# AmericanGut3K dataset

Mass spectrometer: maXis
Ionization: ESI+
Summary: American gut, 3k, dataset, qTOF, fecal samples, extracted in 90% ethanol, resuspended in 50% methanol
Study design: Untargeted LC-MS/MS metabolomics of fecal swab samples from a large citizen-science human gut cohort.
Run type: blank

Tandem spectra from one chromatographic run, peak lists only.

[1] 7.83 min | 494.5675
[89.0600 45; 123.1130 59; 163.9122 42; 224.8796 44; 254.9709 83; 270.3253 36; 382.1807 81; 437.2545 57; 465.8145 51; 492.9889 44; 494.5715 999]

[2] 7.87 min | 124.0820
[123.0936 42; 124.0389 118; 124.0867 999]

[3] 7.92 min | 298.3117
[85.0269 71; 123.1227 46; 126.0911 84; 197.0828 51; 201.0153 53; 204.8833 61; 207.2046 137; 221.1804 66; 239.2375 58; 256.2604 48; 263.1507 58; 263.2007 58; 296.2930 51; 298.3121 999]

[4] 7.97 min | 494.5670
[157.1206 109; 162.9079 58; 174.1317 48; 199.0299 59; 367.7027 44; 405.2948 58; 420.2445 36; 430.1043 38; 490.2523 35; 494.5688 999]

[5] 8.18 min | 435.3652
[98.9839 999; 116.9938 305; 182.9960 65; 194.9962 65; 196.9758 109; 197.0110 68; 215.9914 76; 223.1501 109; 229.0023 79; 231.0098 79; 231.9896 79; 247.0142 90; 399.3328 90; 419.3846 76]

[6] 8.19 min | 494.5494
[89.0590 566; 99.0771 320; 115.0792 603; 137.0985 490; 239.1856 566; 242.2831 396; 267.1792 999; 295.9714 490; 470.9096 415; 475.2917 320; 492.5568 377]

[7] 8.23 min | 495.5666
[75.0255 103; 85.1016 82; 87.0443 85; 98.9884 113; 141.0900 78; 187.0346 89; 240.1459 82; 242.2880 195; 416.0135 110; 488.0487 89; 493.3525 138; 493.4260 103; 493.5468 85; 495.5679 999]

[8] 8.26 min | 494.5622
[145.1122 41; 241.9576 25; 270.3056 27; 284.3167 21; 419.4312 23; 457.0726 37; 475.4376 24; 494.5671 999]

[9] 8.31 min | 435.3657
[89.0618 59; 98.9851 999; 116.9990 122; 180.9852 70; 182.9998 48; 184.1346 41; 197.0105 130; 212.0045 61; 213.0062 48; 217.0097 65; 232.9189 48; 267.1673 72; 268.1535 46; 433.2881 167]

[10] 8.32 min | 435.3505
[98.9576 90; 98.9841 999; 116.9928 194; 153.0410 62; 197.0090 90; 215.0027 59; 216.0221 55; 230.9786 80; 267.1660 149; 311.2890 83; 326.8549 93; 377.1977 152; 383.2431 93; 433.2750 73]

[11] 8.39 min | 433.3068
[98.9833 999; 109.1005 55; 116.9946 136; 164.9876 52; 196.9791 95; 197.0163 67; 198.9595 74; 199.1651 86; 211.9876 71; 232.9922 67; 267.1744 195; 343.1937 50; 427.9891 88; 433.3025 224]

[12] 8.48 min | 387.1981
[81.0331 129; 157.1007 102; 179.9774 48; 189.9413 81; 194.1095 63; 220.8640 60; 225.0425 72; 244.1245 93; 263.2339 69; 343.7977 72; 346.7521 51; 385.2213 60; 385.2597 313; 387.1988 999]

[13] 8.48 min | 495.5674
[98.9829 49; 156.0767 66; 167.1114 92; 173.1138 66; 283.1726 45; 308.1726 45; 326.1018 47; 431.0754 47; 437.1609 42; 437.2182 45; 439.2337 40; 457.3496 40; 493.4007 52; 495.5662 999]

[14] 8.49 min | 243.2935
[85.1005 999; 99.1198 78; 171.0487 100; 243.2905 860]

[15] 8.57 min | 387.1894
[161.1160 726; 192.2034 500; 223.0662 288; 227.0017 469; 227.0239 681; 254.2113 318; 297.0822 378; 340.8648 560; 341.1942 999; 352.4126 575; 372.2456 363; 385.2533 681; 385.3174 303; 385.3400 318]

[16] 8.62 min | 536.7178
[81.0314 170; 117.0913 402; 175.1349 291; 177.1214 161; 186.1268 170; 203.1291 139; 204.1523 155; 223.0663 161; 273.1949 142; 281.2924 216; 282.2794 999; 299.2992 315; 356.0766 118; 463.3315 127]

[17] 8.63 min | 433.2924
[98.9834 999; 116.9935 70; 167.0705 75; 171.1147 64; 194.9905 72; 196.9747 72; 198.0177 78; 212.9693 116; 214.9820 75; 229.0098 87; 230.9841 72; 247.0123 90; 305.1683 67; 433.2927 261]

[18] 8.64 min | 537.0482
[87.0416 111; 117.0902 256; 215.1517 215; 223.0649 108; 233.1808 114; 264.2665 98; 281.2930 269; 282.2795 999; 283.2848 111; 284.8235 138; 285.0127 172; 299.3074 235; 301.0626 108; 355.0747 158]

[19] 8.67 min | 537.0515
[81.0320 225; 87.0443 405; 117.0903 475; 118.0963 168; 157.1043 250; 175.1337 491; 186.1279 295; 195.8071 176; 204.1513 201; 233.1748 364; 281.2982 282; 282.2832 999; 355.0584 172; 371.1029 192]

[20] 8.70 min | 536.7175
[115.0764 124; 117.0923 354; 175.1317 253; 186.0613 109; 186.1255 186; 215.1459 471; 233.1802 250; 244.1623 156; 273.1954 183; 281.2980 357; 282.2786 999; 291.2184 162; 299.3134 183; 355.0684 133]

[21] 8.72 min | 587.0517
[96.0813 201; 115.1072 219; 134.0900 183; 148.8311 284; 175.1279 201; 205.9614 284; 233.1731 266; 245.9400 597; 349.9587 207; 476.0077 213; 558.0102 999; 585.4347 425; 585.4791 260; 587.0484 756]

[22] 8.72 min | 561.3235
[118.0925 89; 164.0094 77; 175.1328 149; 178.0781 69; 182.8852 94; 282.2796 83; 310.3087 255; 320.2552 92; 415.2289 83; 515.3155 89; 518.3514 74; 559.3747 467; 559.5173 160; 561.3191 999]

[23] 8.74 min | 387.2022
[135.1193 51; 227.0908 51; 259.1418 71; 297.0822 79; 339.1483 48; 339.3427 99; 341.2046 335; 355.2432 96; 370.3126 56; 385.2539 368; 385.2911 101; 385.3555 99; 385.3880 56; 387.2021 999]

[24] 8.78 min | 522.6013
[101.0673 84; 140.0676 40; 141.0904 43; 190.8974 106; 194.9054 50; 208.9125 88; 248.9842 41; 270.3101 62; 299.0604 41; 405.1977 41; 462.3925 49; 463.3918 70; 520.5798 50; 522.5961 999]

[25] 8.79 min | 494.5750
[129.0567 645; 141.0470 677; 145.0047 935; 243.2916 774; 252.2424 742; 270.3066 677; 283.1758 612; 284.8100 677; 437.2464 838; 491.2462 774; 491.3191 870; 491.5185 935; 492.3485 645; 492.9539 999]

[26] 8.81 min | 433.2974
[98.9826 999; 99.0013 130; 180.9807 133; 181.9827 130; 197.0140 124; 198.9921 149; 199.9966 143; 213.0050 333; 214.0099 114; 214.9864 295; 231.0233 143; 232.9955 127; 247.0168 143; 433.2986 739]

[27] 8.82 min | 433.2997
[98.9830 999; 116.9938 120; 165.9850 46; 194.9955 82; 197.0107 74; 198.9863 110; 213.0078 45; 214.9926 55; 229.0031 103; 267.0833 62; 267.1674 56; 281.1053 88; 311.2907 45; 433.3047 346]

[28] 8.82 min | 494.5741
[133.0868 699; 179.1798 724; 187.1209 774; 242.2874 650; 269.2926 799; 283.8173 799; 284.8181 549; 325.0991 574; 395.8058 999; 409.0326 724; 422.1607 624; 449.8833 650; 477.8278 549; 489.4306 774]

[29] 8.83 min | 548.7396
[87.0431 105; 99.0789 156; 108.0859 165; 117.0902 999; 118.0824 120; 146.1093 328; 157.1233 132; 173.1522 111; 175.1323 725; 204.1514 220; 233.1828 394; 311.2922 120; 493.9916 108; 546.4940 184]

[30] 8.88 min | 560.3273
[81.0317 261; 84.0475 999; 87.0414 342; 117.0899 666; 127.0762 252; 177.1171 261; 186.1226 585; 190.9019 540; 310.3264 405; 342.2263 261; 344.7797 486; 389.2502 441; 467.8147 351; 496.8619 396]

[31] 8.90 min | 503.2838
[83.0837 95; 125.1236 73; 150.1333 113; 151.0070 89; 166.1277 82; 175.1117 128; 227.1226 64; 287.8015 82; 334.1801 95; 339.1700 95; 453.0455 76; 500.2716 79; 501.3292 186; 503.2816 999]

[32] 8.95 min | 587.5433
[210.9366 109; 241.9505 95; 243.9402 142; 267.9422 98; 309.9605 133; 391.9639 106; 455.9802 151; 475.9962 263; 518.9016 103; 557.9766 127; 558.0182 570; 572.5470 92; 585.5056 115; 587.5440 999]

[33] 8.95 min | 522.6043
[140.9627 587; 157.1258 869; 188.9088 934; 190.9047 804; 191.9030 630; 217.1908 695; 239.1091 673; 270.3144 760; 284.2237 847; 346.4017 847; 357.1509 630; 466.2420 521; 502.9655 999; 520.5829 977]

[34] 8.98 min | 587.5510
[117.0931 38; 203.1160 39; 212.9171 33; 263.9542 36; 302.8178 32; 331.9614 35; 348.1982 34; 391.9761 34; 413.9763 58; 455.9920 45; 475.9957 73; 531.2506 69; 558.0131 281; 587.5524 999]

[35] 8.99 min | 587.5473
[117.0905 41; 175.1365 35; 186.1324 22; 194.9339 22; 245.9351 22; 287.9550 26; 302.2108 24; 310.9276 26; 413.9860 29; 532.2567 25; 544.3542 27; 558.0190 152; 585.4236 27; 587.5475 999]

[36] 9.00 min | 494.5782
[85.1041 339; 151.0736 490; 156.0506 754; 242.2826 999; 319.2085 509; 353.9892 565; 399.7961 339; 418.9866 358; 437.2406 565; 456.3274 660; 459.8075 302; 492.9327 339]

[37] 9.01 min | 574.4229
[101.0919 115; 115.0758 193; 117.0901 999; 146.1137 115; 175.1323 413; 215.1422 237; 219.1050 149; 233.1786 284; 240.8866 119; 261.7078 115; 291.2139 379; 341.1974 112; 366.7414 115; 572.0239 196]

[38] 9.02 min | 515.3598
[99.1176 65; 125.0207 65; 156.0877 63; 188.9047 54; 283.8685 54; 358.8025 92; 473.2830 54; 495.2256 61; 495.4307 54; 512.4832 63; 512.5283 52; 513.3300 72; 513.5291 106; 515.3569 999]

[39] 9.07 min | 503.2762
[115.0723 264; 160.9118 226; 161.1352 283; 191.1780 292; 192.0338 415; 233.1624 311; 261.2657 236; 439.3377 302; 457.2764 292; 458.2959 236; 459.2192 311; 459.3080 245; 501.3378 999; 501.3775 876]

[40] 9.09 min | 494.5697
[98.9819 18; 115.9677 25; 157.1236 24; 230.1766 17; 267.1692 20; 270.3200 15; 283.1739 15; 327.0763 15; 355.2456 17; 411.6844 12; 419.3682 17; 426.8048 18; 457.2563 18; 494.5660 999]

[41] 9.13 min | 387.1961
[98.0657 51; 117.9843 41; 118.0961 54; 131.0866 46; 198.0811 45; 251.0167 46; 322.3241 43; 338.3366 35; 339.3444 78; 341.1864 40; 342.1926 41; 385.1826 49; 385.2520 240; 387.1993 999]

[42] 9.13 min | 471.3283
[85.0641 74; 146.9220 71; 185.0795 45; 259.1651 54; 266.1343 47; 267.1783 54; 281.1388 89; 283.2613 62; 289.2982 45; 299.2615 82; 338.2332 89; 469.2924 45; 469.3495 94; 471.3266 999]

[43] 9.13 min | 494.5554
[87.0442 785; 95.0865 523; 98.9836 547; 119.0751 547; 169.1561 642; 175.1591 999; 180.1062 642; 245.0993 714; 256.2377 833; 279.8178 595; 435.2823 523; 457.3517 642; 489.8042 595; 491.3824 595]

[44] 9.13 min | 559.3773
[87.0473 119; 90.9786 122; 215.1441 83; 282.2844 196; 335.1511 77; 489.3054 95; 496.8010 80; 498.6985 74; 515.3171 199; 517.2979 83; 517.6240 77; 557.4017 74; 557.4948 107; 559.3795 999]

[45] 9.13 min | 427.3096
[84.0466 92; 123.0408 54; 167.0573 92; 180.9774 74; 201.1337 45; 203.1218 69; 306.2094 77; 313.7603 59; 349.3161 67; 354.3376 67; 355.3499 69; 385.1795 47; 425.3073 49; 427.3044 999]

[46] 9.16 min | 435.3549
[97.9730 75; 98.9836 999; 116.9935 145; 216.0197 61; 239.1523 75; 316.1244 44; 339.1589 40; 361.4414 68; 367.1372 59; 394.9743 44; 415.3087 48; 417.3291 48; 435.3597 68]

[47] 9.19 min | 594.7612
[117.0915 999; 175.1351 410; 186.1266 399; 203.1213 143; 215.1424 146; 270.7176 102; 282.2801 168; 309.3268 190; 310.3100 399; 311.3088 124; 369.7809 110; 452.7442 102; 482.3350 127; 505.3488 124]

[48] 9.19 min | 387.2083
[82.9460 101; 133.0488 289; 135.1143 137; 205.2017 122; 246.1801 127; 287.7878 147; 297.0743 152; 339.3469 274; 341.1982 279; 348.7177 127; 355.0794 106; 368.3236 117; 385.2191 188; 385.2557 999]

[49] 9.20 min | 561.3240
[87.0442 85; 200.1337 63; 281.2927 127; 282.2798 968; 283.2830 110; 299.3093 135; 309.3304 82; 310.3090 999; 311.3094 79; 327.3384 174; 469.3178 56; 559.3785 608; 559.5096 129; 561.3234 562]

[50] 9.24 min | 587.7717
[87.0524 143; 115.0760 183; 117.0891 445; 146.1146 202; 147.1184 166; 175.1345 591; 196.8669 136; 227.9260 149; 233.1784 256; 415.2956 179; 494.0082 166; 558.0173 999; 585.9940 133; 586.0571 604]

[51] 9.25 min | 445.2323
[119.0845 112; 139.0787 103; 149.0237 84; 191.0158 98; 217.1168 112; 273.1312 135; 289.2581 93; 324.8170 84; 335.7937 145; 361.0327 112; 399.2427 219; 400.2506 140; 443.2852 238; 443.3352 999]

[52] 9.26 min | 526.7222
[162.9172 93; 190.9035 999; 191.9021 184; 208.9149 372; 305.2463 98; 358.8140 86; 389.2008 81; 507.4227 93; 523.5439 100; 523.6010 744; 524.3457 95; 524.5195 88; 524.5869 193; 524.8436 110]

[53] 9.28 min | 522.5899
[99.0800 24; 109.1025 25; 145.0924 28; 189.0557 27; 190.9059 58; 191.9035 97; 238.8329 27; 281.1455 32; 438.0480 26; 477.3118 26; 505.1079 26; 509.4089 35; 520.5776 94; 522.5968 999]

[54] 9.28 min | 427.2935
[95.0785 571; 121.1079 836; 125.1310 591; 165.0904 408; 260.1266 510; 285.8192 999; 319.3038 917; 336.3123 469; 341.0083 550; 356.8125 448; 368.3787 387; 408.3961 469; 425.3512 530; 425.3810 448]

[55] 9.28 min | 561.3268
[124.0858 93; 282.2787 833; 291.2247 81; 299.3076 93; 309.3268 141; 310.3113 632; 327.3347 159; 515.3263 125; 516.3330 103; 517.3204 77; 559.2941 83; 559.3806 694; 559.5122 184; 561.3237 999]

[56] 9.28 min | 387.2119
[83.0828 90; 147.1182 154; 191.0010 60; 223.0615 64; 268.0878 90; 289.1590 75; 314.1867 79; 322.3203 83; 341.1905 233; 342.1945 192; 384.2852 71; 385.1422 86; 385.2564 999]

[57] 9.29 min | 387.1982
[85.1002 30; 146.9684 38; 151.1513 36; 175.1150 30; 235.0391 28; 237.2149 33; 255.2477 30; 268.8436 33; 331.3184 35; 339.3226 31; 341.1948 42; 385.1884 46; 385.2571 269; 387.1983 999]

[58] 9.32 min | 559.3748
[84.0466 83; 87.0448 115; 88.0488 56; 117.0885 103; 192.8992 63; 310.3153 70; 343.2369 67; 391.1658 56; 443.7966 58; 443.9085 97; 460.0734 58; 515.3173 270; 556.4471 70; 559.3781 999]

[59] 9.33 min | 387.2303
[220.8640 170; 281.7556 291; 283.1501 133; 325.1978 164; 326.2904 145; 339.3487 115; 342.1978 158; 343.7687 127; 385.2550 999; 385.2926 424; 385.3269 285; 385.7276 115]

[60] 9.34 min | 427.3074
[80.9478 43; 90.9762 48; 124.0829 76; 147.0650 41; 211.0302 35; 238.2219 60; 270.0603 35; 310.3126 58; 319.2979 39; 337.3282 43; 363.8103 52; 410.3146 52; 425.3541 41; 427.3020 999]
